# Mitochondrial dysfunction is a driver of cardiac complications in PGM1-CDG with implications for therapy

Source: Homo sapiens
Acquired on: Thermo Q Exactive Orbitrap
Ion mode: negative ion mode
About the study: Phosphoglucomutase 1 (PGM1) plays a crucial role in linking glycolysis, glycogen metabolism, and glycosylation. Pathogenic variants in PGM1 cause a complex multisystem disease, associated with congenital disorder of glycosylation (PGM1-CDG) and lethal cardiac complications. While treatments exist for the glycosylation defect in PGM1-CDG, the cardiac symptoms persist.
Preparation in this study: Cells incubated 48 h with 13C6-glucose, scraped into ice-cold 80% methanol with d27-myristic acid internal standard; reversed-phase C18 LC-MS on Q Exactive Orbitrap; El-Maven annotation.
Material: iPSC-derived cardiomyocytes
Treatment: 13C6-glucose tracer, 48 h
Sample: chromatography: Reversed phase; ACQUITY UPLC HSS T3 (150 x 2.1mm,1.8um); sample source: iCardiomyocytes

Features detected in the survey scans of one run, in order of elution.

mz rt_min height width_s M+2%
130.944 10.71 1.4e7 3 -
155.002 10.72 1.0e7 53 -
132.924 10.72 4.4e6 32 -
162.894 10.72 2.2e6 263 -
142.020 10.72 1.6e6 267 -
158.893 10.72 7.4e5 11 -
179.056 10.72 6.8e5 149 -
213.038 10.77 1.2e6 51 -
132.943 10.78 5.0e5 242 -
130.944 10.80 1.3e7 3 -
145.062 10.84 1.8e6 171 -
156.002 10.84 5.6e5 263 -
193.082 10.88 1.0e6 16 -
158.893 10.88 8.1e5 9 -
100.934 10.89 7.1e6 112 -
161.894 10.89 8.5e5 235 -
96.970 10.90 1.6e7 10 -
130.944 10.90 1.4e7 6 -
295.042 10.92 4.9e6 16 -
119.035 10.96 6.5e6 16 -
332.199 11.02 4.7e5 62 -
130.944 11.05 1.5e7 12 -
119.035 11.06 6.3e6 14 -
158.893 11.06 7.2e5 6 -
212.075 11.07 8.2e6 114 -
173.910 11.08 5.2e5 216 -
169.012 11.09 1.0e7 45 -
158.119 11.09 5.2e6 79 -
116.921 11.09 3.8e6 37 -
197.007 11.09 3.8e6 49 -
174.114 11.09 1.1e6 275 -
176.909 11.09 8.4e5 230 -
182.997 11.09 7.9e5 62 -
230.176 11.09 5.9e5 123 -
352.158 11.11 5.0e6 157 -
251.015 11.12 1.1e6 61 -
353.161 11.15 6.5e5 114 -
166.082 11.17 7.5e5 16 -
158.893 11.18 6.7e5 5 -
155.002 11.25 9.3e6 17 -
